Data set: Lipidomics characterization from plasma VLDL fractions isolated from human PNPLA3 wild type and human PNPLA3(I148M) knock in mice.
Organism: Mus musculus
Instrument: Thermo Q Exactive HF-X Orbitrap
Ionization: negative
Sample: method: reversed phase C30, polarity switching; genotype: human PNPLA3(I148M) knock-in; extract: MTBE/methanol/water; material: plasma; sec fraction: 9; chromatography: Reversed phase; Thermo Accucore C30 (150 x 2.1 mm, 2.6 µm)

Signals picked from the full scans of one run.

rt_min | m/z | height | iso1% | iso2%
1.23 | 242.1765 | 2.5e5 | - | -
1.27 | 209.0946 | 6.6e5 | 11 | -
1.30 | 225.0718 | 7.5e5 | 9 | -
1.30 | 536.9752 | 3.8e5 | 11 | 50
1.33 | 448.0425 | 2.7e5 | - | -
1.35 | 426.9682 | 3.0e5 | - | -
1.37 | 275.8245 | 4.1e5 | - | -
1.38 | 237.1262 | 6.5e5 | 10 | -
1.41 | 293.1763 | 6.9e5 | 20 | -
1.41 | 239.1291 | 2.8e5 | 22 | -
1.46 | 409.1086 | 2.2e5 | 37 | -
1.47 | 248.8976 | 3.1e5 | - | -
1.48 | 207.8365 | 1.6e6 | - | -
1.48 | 205.8394 | 1.6e6 | - | -
1.48 | 209.8336 | 5.0e5 | - | -
1.48 | 217.8655 | 4.3e5 | - | -
1.56 | 205.8396 | 1.1e7 | - | -
1.56 | 207.8366 | 1.1e7 | - | -
1.56 | 235.9262 | 9.2e6 | 4 | 2
1.56 | 215.8684 | 4.6e6 | - | -
1.56 | 209.8336 | 3.4e6 | - | -
1.56 | 217.8654 | 3.3e6 | - | -
1.56 | 231.9317 | 1.9e6 | - | -
1.56 | 225.8972 | 1.4e6 | - | -
1.56 | 233.9308 | 6.4e5 | - | -
1.56 | 257.8195 | 2.6e5 | - | -
1.59 | 346.8723 | 7.3e6 | 3 | 77
1.59 | 350.8675 | 1.0e6 | - | -
1.59 | 223.7980 | 2.2e5 | - | -
1.60 | 265.1577 | 3.9e5 | 15 | -
1.63 | 249.0426 | 4.0e5 | - | -
1.65 | 265.1484 | 2.6e5 | - | -
1.74 | 297.1533 | 4.3e5 | 22 | -
1.83 | 249.0499 | 2.6e5 | - | -
1.86 | 248.9021 | 4.6e5 | - | -
1.87 | 249.0419 | 2.8e5 | - | -
1.90 | 207.8365 | 3.7e5 | - | -
1.90 | 205.8393 | 3.6e5 | - | -
1.99 | 311.1690 | 9.1e5 | 20 | 6
2.16 | 249.0423 | 3.9e5 | - | -
2.41 | 248.9015 | 4.7e5 | - | -
2.43 | 249.0426 | 3.6e5 | - | -
2.45 | 325.1846 | 6.1e5 | - | -
2.53 | 231.9317 | 7.4e5 | - | -
2.67 | 249.0489 | 4.4e5 | - | -
2.77 | 314.9094 | 4.8e5 | - | -
2.83 | 248.9538 | 2.6e5 | - | -
2.97 | 235.9262 | 1.0e7 | 4 | -
2.97 | 231.9317 | 2.5e6 | - | -
2.97 | 358.8993 | 1.2e6 | - | -
2.97 | 207.9310 | 9.4e5 | - | -
2.97 | 210.8839 | 8.1e5 | - | -
2.97 | 233.9308 | 6.4e5 | - | -
2.97 | 212.8817 | 5.8e5 | - | -
3.00 | 249.0426 | 4.0e5 | - | -
3.09 | 312.9112 | 1.1e6 | - | -
3.12 | 356.9012 | 2.8e6 | - | -
3.12 | 249.0462 | 5.3e5 | - | -
3.12 | 248.8973 | 3.4e5 | - | -
3.18 | 249.0490 | 4.1e5 | - | -
3.33 | 249.0458 | 5.3e5 | - | -
3.33 | 248.8972 | 3.6e5 | - | -
3.33 | 248.9538 | 2.4e5 | - | -
3.35 | 573.3912 | 2.6e6 | 29 | 7
3.41 | 248.9012 | 5.4e5 | - | -
3.50 | 485.3387 | 8.6e5 | 24 | 6
3.53 | 249.0498 | 3.2e5 | - | -
3.69 | 249.0447 | 5.4e5 | - | -
3.71 | 248.9050 | 3.7e5 | - | -
3.89 | 249.0486 | 4.5e5 | - | -
3.99 | 249.0498 | 4.2e5 | - | -
4.02 | 248.8985 | 4.6e5 | - | -
4.04 | 248.9538 | 2.5e5 | - | -
4.05 | 248.9060 | 2.6e5 | - | -
4.18 | 248.8971 | 3.3e5 | - | -
4.20 | 249.0468 | 5.2e5 | - | -
4.20 | 249.0019 | 2.3e5 | - | -
4.23 | 248.9045 | 5.0e5 | - | -
4.30 | 338.2708 | 2.1e5 | - | -
4.33 | 249.0056 | 2.2e5 | - | -
4.35 | 248.8995 | 5.4e5 | - | -
4.36 | 249.0492 | 5.0e5 | - | -
4.50 | 248.9538 | 2.9e5 | - | -
4.69 | 225.8972 | 4.3e5 | - | -
4.73 | 249.0450 | 6.3e5 | - | -
4.78 | 248.9539 | 2.8e5 | - | -
4.80 | 248.8978 | 4.7e5 | - | -
4.86 | 352.2863 | 1.9e6 | 24 | 4
4.92 | 562.8748 | 4.2e5 | - | -
4.99 | 249.0421 | 3.9e5 | - | -
5.11 | 231.9317 | 8.3e5 | - | -
5.11 | 248.8960 | 2.6e5 | - | -
5.14 | 248.9451 | 2.1e5 | - | -
5.16 | 248.9017 | 6.4e5 | - | -
5.24 | 249.0430 | 5.1e5 | - | -
5.27 | 249.0058 | 2.7e5 | - | -
5.30 | 249.0487 | 4.9e5 | - | -
5.50 | 248.9538 | 3.4e5 | - | -
5.59 | 248.9047 | 4.0e5 | - | -
5.62 | 337.9064 | 4.1e5 | - | -
